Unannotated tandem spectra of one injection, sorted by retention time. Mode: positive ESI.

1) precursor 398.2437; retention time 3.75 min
strong (>30%): 398.244 380.233
medium (5-30%): 381.237 370.249 312.170
weak (<5%): 363.206 362.222 352.237 332.197 254.128

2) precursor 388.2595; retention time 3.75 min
strong (>30%): 388.259 370.249
medium (5-30%): 371.254 304.202
weak (<5%): 353.221 352.240 342.254 305.204 165.127 126.103

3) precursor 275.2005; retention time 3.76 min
strong (>30%): 275.200 147.116 133.101 119.086 105.070 95.086 93.070 91.054 81.070
medium (5-30%): 145.101

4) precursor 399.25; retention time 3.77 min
strong (>30%): 399.246 381.237 380.233
medium (5-30%): 371.252 370.249 363.204 352.238 338.186 312.170 254.128

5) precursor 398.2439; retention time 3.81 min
strong (>30%): 398.243 380.233
medium (5-30%): 381.230 370.248
weak (<5%): 363.205 362.222 352.240 332.198 312.171 126.102

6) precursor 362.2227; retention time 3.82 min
strong (>30%): 362.222 318.196
medium (5-30%): 320.213 304.181 278.164 264.149 252.149 228.149 212.118 126.102

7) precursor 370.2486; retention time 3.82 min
strong (>30%): 370.249
medium (5-30%): 352.238 106.065 58.066
weak (<5%): 353.225 286.191 126.103 107.069 84.081 72.081

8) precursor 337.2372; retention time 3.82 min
strong (>30%): 337.237 135.080
medium (5-30%): 149.096 147.117 135.116 121.101 109.102 107.086 95.086 81.070

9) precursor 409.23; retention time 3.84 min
strong (>30%): 204.113
medium (5-30%): 206.128 205.116
weak (<5%): 409.233 392.195 326.149 246.160 164.082 126.102 109.076

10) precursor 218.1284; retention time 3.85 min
strong (>30%): 218.129 176.119 149.071
medium (5-30%): 190.134 177.122 161.095 150.075 107.049
weak (<5%): 132.044 121.076

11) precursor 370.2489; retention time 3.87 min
strong (>30%): 370.248
medium (5-30%): 352.238 106.065
weak (<5%): 353.225 286.191 137.059 126.103 72.081 64.031 58.066

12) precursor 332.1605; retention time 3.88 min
strong (>30%): 304.165 300.170 272.139 244.144 231.100
medium (5-30%): 332.158 299.163 284.138 270.160 245.149

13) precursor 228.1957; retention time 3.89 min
strong (>30%): 109.101 95.086 83.086 81.070 67.055
medium (5-30%): 212.066 175.148 97.101 69.070 55.055

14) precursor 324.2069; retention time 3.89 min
strong (>30%): 324.206
medium (5-30%): 259.131 227.141
weak (<5%): 307.178 306.137 254.128 242.128 228.146 188.082 67.055

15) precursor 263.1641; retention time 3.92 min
strong (>30%): 123.044
medium (5-30%): 189.163 161.096 147.117 147.080 133.101 95.086 81.070 69.070 67.055

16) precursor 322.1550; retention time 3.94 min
strong (>30%): 322.155
medium (5-30%): 305.128 256.108
weak (<5%): 306.131 279.112 277.133 257.111 241.097 67.055 63.892

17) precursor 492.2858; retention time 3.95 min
strong (>30%): 492.285
medium (5-30%): 474.275 416.233 296.139 294.160 240.113 230.092
weak (<5%): 475.269 456.264 297.144

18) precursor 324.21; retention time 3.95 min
strong (>30%): 324.206 306.131 257.111
medium (5-30%): 307.134 280.115 278.136 258.113 256.108 227.141 67.055

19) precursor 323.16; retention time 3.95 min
strong (>30%): 323.158 305.128
medium (5-30%): 306.131 279.112 277.133 257.111 256.108
weak (<5%): 307.132 278.136 241.097

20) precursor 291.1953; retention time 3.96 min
strong (>30%): 207.138 151.075 111.081 81.070
medium (5-30%): 189.127 135.080 119.086 109.065 107.086 93.070

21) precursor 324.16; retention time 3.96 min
strong (>30%): 324.161 306.132 257.111
medium (5-30%): 308.135 307.134 280.116 278.137 258.114 256.108 242.100

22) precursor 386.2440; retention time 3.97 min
strong (>30%): 386.244 232.170
medium (5-30%): 368.233 341.242 340.238 233.173 205.121 204.113 84.081
weak (<5%): 358.248

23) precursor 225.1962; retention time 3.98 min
strong (>30%): 225.196 100.112
medium (5-30%): 143.118 83.086 61.040
weak (<5%): 192.911 144.121 101.116 67.055 55.055

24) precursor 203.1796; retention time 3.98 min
strong (>30%): 203.180 147.117 109.101 95.086
medium (5-30%): 161.132 133.101 121.101 107.086 105.070 81.070

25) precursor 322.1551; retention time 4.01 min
strong (>30%): 322.155
medium (5-30%): 305.128 256.108
weak (<5%): 307.129 306.131 279.112 277.134 241.097 67.055 65.917

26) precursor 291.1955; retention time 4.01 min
strong (>30%): 147.080 145.101 135.080 131.086 119.086 117.070 109.065 107.086 81.070 79.055

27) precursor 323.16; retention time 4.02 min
strong (>30%): 323.158 305.128 256.108
medium (5-30%): 306.131 279.112 277.133 257.111 241.097
weak (<5%): 307.132 67.055

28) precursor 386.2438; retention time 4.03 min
strong (>30%): 386.244 232.169
medium (5-30%): 368.233 358.250 340.238 233.172 205.121 204.113 126.103 84.081

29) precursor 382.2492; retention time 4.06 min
strong (>30%): 382.248
medium (5-30%): 364.238
weak (<5%): 367.225 365.219 314.185 298.192 226.133 160.087 126.103 84.081

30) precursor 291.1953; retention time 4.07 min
strong (>30%): 145.101 135.080 131.085 119.085 117.070 109.065 91.054 81.070 67.055 57.034

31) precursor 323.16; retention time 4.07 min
strong (>30%): 323.157 305.128 256.107
medium (5-30%): 307.133 306.131 279.112 277.132 257.112 67.055
weak (<5%): 241.096

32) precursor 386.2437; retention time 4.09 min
strong (>30%): 386.243 368.233
medium (5-30%): 369.235 358.249 340.238 232.169 205.120 204.113 126.103 84.081

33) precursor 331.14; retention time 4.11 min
strong (>30%): 301.089 300.086
medium (5-30%): 315.109
weak (<5%): 331.136 316.113 302.091

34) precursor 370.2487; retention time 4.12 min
strong (>30%): 165.127
medium (5-30%): 370.249 205.158 204.113 166.131 166.097 109.065 95.049
weak (<5%): 205.120 126.103

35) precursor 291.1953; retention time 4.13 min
strong (>30%): 147.080 145.101 135.080 131.085 119.085 107.086 97.101 81.070 79.055 55.055

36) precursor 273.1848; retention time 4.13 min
strong (>30%): 273.185 231.175 213.163 203.107 161.096 145.101 131.085 119.085 91.054 64.084

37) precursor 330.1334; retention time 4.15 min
strong (>30%): 300.086
medium (5-30%): 330.132 315.109 301.090
weak (<5%): 126.102 95.086 84.081 81.070

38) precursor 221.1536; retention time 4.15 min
strong (>30%): 161.132 107.086 93.070 81.070 79.055
medium (5-30%): 221.153 119.086 105.070 95.086 69.070

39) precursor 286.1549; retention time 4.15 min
strong (>30%): 286.155
medium (5-30%): 269.128 227.081
weak (<5%): 270.130 226.216 226.073 220.108 161.096 95.086 84.081

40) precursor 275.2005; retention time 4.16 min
strong (>30%): 275.200 147.117 133.101 119.086 107.086 105.070 93.070 91.054 81.070 67.055

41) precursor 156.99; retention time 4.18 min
strong (>30%): 125.002 115.964 106.992
medium (5-30%): 133.974 97.008 92.948 78.997 74.938
weak (<5%): 126.955 102.091

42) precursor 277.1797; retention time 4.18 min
strong (>30%): 137.059
medium (5-30%): 138.063 111.044 109.065 95.086 81.070
weak (<5%): 147.116 135.117 107.086 93.070

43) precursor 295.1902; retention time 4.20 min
strong (>30%): 137.059
medium (5-30%): 149.023 147.116 119.085 107.086 95.086 93.070 81.070 69.070 67.055

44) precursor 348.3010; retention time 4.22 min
strong (>30%): 194.165 81.070 60.056
medium (5-30%): 348.301 196.181 135.117 107.086 95.086 93.070 69.070

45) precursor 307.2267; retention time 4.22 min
strong (>30%): 289.216 261.221 165.127 109.065 107.086 95.086 81.070
medium (5-30%): 119.086 105.070 93.070

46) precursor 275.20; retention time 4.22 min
strong (>30%): 275.200 147.117 145.101 133.101 119.086 105.070 95.086 93.070 91.055 81.070

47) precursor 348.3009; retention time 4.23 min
strong (>30%): 81.070 60.056
medium (5-30%): 196.181 194.165 135.117 107.086 95.086 93.070 72.056 69.070

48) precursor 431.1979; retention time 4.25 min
strong (>30%): 431.197 313.144 220.087
medium (5-30%): 314.147 237.113 221.090 195.091 63.978
weak (<5%): 238.116 136.061

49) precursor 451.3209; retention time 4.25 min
strong (>30%): 201.163 199.148 187.148 159.117 145.101 133.101 121.101 119.086 107.086 95.086

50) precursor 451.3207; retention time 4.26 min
strong (>30%): 201.163 187.148 159.117 145.101 133.101 121.101 119.085 107.086 95.086 81.070

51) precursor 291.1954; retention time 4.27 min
strong (>30%): 147.080 145.101 135.080 131.085 119.086 109.065 107.086 93.070 81.070 79.055

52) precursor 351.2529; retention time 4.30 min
strong (>30%): 259.205 161.132 147.117 135.117 133.101 121.101 119.086 107.086 93.070 81.070

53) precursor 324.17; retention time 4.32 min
strong (>30%): 324.171
medium (5-30%): 306.160 293.101 191.141 107.086 105.034 93.070 81.070 69.070 67.055

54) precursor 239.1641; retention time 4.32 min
strong (>30%): 179.143
medium (5-30%): 207.089 193.158 181.122 180.146 163.111 135.116 111.044 95.086 67.055

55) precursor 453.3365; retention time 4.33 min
strong (>30%): 213.163 201.163 189.163 187.148 175.148 133.101 121.101 119.086 107.086 95.086

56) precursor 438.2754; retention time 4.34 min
strong (>30%): 438.275 126.103
medium (5-30%): 420.264 410.280 352.202 254.128 227.141
weak (<5%): 421.259 127.106 84.081

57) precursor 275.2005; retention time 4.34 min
strong (>30%): 275.200 161.132 147.117 145.101 133.101 119.086 105.070 95.086 91.055 81.070

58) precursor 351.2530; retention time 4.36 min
strong (>30%): 259.205 161.132 147.117 133.101 121.101 119.086 105.070 95.086 93.070 81.070

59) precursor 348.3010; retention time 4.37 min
strong (>30%): 85.065 81.070 60.056
medium (5-30%): 348.300 196.181 194.165 135.117 107.086 93.070 69.070

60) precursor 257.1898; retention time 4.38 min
strong (>30%): 257.190 199.148 121.101
medium (5-30%): 213.163 173.132 159.117 157.101 145.101 135.080 119.086

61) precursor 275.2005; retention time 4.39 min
strong (>30%): 235.169 173.132 159.117 133.101 121.101 119.086 107.086 95.086 93.070 81.070

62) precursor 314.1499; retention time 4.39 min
strong (>30%): 314.150
medium (5-30%): 297.123 269.128 248.103 227.081
weak (<5%): 298.126 226.073 218.869 84.081 67.055

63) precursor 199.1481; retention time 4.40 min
strong (>30%): 199.148 157.101
medium (5-30%): 184.124 171.116 143.085 128.951 119.086 105.070 93.070 74.097

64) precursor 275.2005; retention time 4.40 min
strong (>30%): 275.200 173.132 159.117 157.101 145.101 135.080 133.101 121.101 119.086 95.086

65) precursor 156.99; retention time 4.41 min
strong (>30%): 125.003 115.964 106.992 74.938
medium (5-30%): 142.078 133.975 97.008 92.948 78.997
weak (<5%): 110.071

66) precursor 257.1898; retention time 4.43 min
strong (>30%): 257.190 199.148 173.132 121.101
medium (5-30%): 171.116 159.117 157.101 145.101 135.080 119.086

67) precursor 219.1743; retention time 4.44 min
strong (>30%): 219.174
medium (5-30%): 203.143
weak (<5%): 204.146 159.117 150.951 145.101 134.956 131.085 121.101 93.070

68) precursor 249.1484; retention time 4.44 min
strong (>30%): 137.059
medium (5-30%): 111.044 109.065 107.086 95.086 81.070 79.054 74.060 67.055 58.066

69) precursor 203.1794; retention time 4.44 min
strong (>30%): 203.179 147.117 133.101 105.070 95.086 84.960 81.070
medium (5-30%): 161.132 119.085 109.101

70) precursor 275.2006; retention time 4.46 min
strong (>30%): 275.200 159.117 147.117 145.101 133.101 119.086 105.070 95.086 91.055 81.070

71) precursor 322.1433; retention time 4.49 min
strong (>30%): 322.143
medium (5-30%): 307.120 292.096
weak (<5%): 308.123 305.130 304.132 293.100 134.060

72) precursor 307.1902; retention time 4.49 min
strong (>30%): 111.044 83.050
medium (5-30%): 119.086 107.049 95.086 93.070 81.070 67.055 57.034 55.055

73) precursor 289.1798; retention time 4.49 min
strong (>30%): 289.180 161.096 147.080 119.086 111.044 107.049 93.070 91.055 81.070 57.034

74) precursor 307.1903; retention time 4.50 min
strong (>30%): 111.044 83.050 81.070
medium (5-30%): 109.029 107.049 93.070 79.055 67.055 57.034 55.055

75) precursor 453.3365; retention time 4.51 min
strong (>30%): 201.164 189.164 187.148 159.117 145.101 121.101 119.086 109.101 107.086 95.086

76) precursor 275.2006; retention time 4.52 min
strong (>30%): 275.200 147.117 133.101 119.086 105.070 91.055 81.070
medium (5-30%): 145.101 107.086 95.086

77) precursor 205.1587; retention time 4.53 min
strong (>30%): 205.159 187.148 175.148 173.132 145.101 131.086 123.117 105.070 95.086 81.070

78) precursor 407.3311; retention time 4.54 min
strong (>30%): 215.179 213.164 187.148 173.132 145.101 121.101 119.086 109.101 107.086 95.086

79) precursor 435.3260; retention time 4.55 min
strong (>30%): 201.164 175.148 173.132 159.117 145.101 133.101 119.086 109.101 107.086 95.086

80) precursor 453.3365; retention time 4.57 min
strong (>30%): 201.164 189.164 187.148 159.117 145.101 121.101 119.085 109.101 107.086 95.086

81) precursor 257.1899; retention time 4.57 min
strong (>30%): 257.190 199.148 121.101
medium (5-30%): 173.132 159.117 157.101 145.101 143.085 135.080 119.086

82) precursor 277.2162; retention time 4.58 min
strong (>30%): 277.215 149.132 135.117 121.101 107.086 95.086 93.070 81.070 79.055 67.055

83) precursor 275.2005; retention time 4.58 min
strong (>30%): 275.200 147.117 145.101 133.101 119.086 105.070 93.070 91.055 81.070
medium (5-30%): 95.086

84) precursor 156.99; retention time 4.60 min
strong (>30%): 125.002 115.964 106.992
medium (5-30%): 133.974 97.008 92.948 78.997 74.938
weak (<5%): 110.071 102.091

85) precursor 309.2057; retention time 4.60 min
strong (>30%): 113.060
medium (5-30%): 135.080 109.065 95.049 85.065 81.070 67.055 57.034
weak (<5%): 114.063 95.086

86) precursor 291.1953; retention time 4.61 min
strong (>30%): 135.080 109.065
medium (5-30%): 145.101 131.085 107.086 93.070 81.070 79.055 57.034 55.018

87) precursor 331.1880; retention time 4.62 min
strong (>30%): 331.187
medium (5-30%): 308.901 285.852 258.124 161.095 126.102 95.085 93.071 84.081 81.070

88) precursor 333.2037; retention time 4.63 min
strong (>30%): 333.203
medium (5-30%): 145.100 137.060 126.103 113.964 109.101 107.086 95.086 81.070 69.070

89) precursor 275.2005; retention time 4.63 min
strong (>30%): 275.200 159.117 147.117 133.101 119.086 107.086 105.070 93.070 91.054 81.070

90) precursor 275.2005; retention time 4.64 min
strong (>30%): 275.200 147.117 133.101 119.086 107.086 105.070 95.086 93.070 91.055 81.070

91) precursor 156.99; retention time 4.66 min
strong (>30%): 125.003 115.964 106.992
medium (5-30%): 133.975 97.008 92.948 78.998 74.938
weak (<5%): 113.964 110.072

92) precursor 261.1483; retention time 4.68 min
strong (>30%): 123.044 121.065 93.070
medium (5-30%): 149.059 133.101 131.085 107.086 91.054 81.070 67.055

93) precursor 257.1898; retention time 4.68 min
strong (>30%): 257.190 199.148 173.132 145.101 121.101
medium (5-30%): 171.117 159.117 157.101 143.085 135.080

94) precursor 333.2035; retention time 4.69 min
strong (>30%): 333.203
medium (5-30%): 286.858 126.102 113.963 113.108 109.101 107.086 95.086 81.070 67.055

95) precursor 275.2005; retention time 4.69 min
strong (>30%): 275.200 147.117 145.101 133.101 119.086 105.070 95.086 93.070 91.054 81.070

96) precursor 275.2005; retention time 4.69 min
strong (>30%): 275.200 147.117 133.101 119.086 107.086 105.070 95.086 93.070 91.055 81.070

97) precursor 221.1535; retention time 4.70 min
strong (>30%): 221.153 161.132
medium (5-30%): 203.143 179.143 175.148 162.136 151.075 133.101 121.101 85.029

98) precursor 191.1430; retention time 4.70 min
strong (>30%): 191.143
medium (5-30%): 173.132 147.117 135.080 133.101 131.086 121.101 107.086 83.050 69.034

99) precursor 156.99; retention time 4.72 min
strong (>30%): 125.003 115.964 106.992
medium (5-30%): 133.975 97.008 92.948 78.997 74.938
weak (<5%): 126.955 110.072

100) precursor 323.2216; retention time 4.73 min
strong (>30%): 323.221 305.211 277.216
medium (5-30%): 306.214 221.153 121.101 97.065 95.086 93.070 81.070

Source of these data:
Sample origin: Euphorbiaceae
MS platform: Q-Exactive Plus
Preparation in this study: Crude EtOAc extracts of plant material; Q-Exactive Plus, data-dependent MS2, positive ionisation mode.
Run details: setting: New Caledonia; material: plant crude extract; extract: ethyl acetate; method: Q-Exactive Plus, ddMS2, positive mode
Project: New Caledonian Euphorbiaceae part1
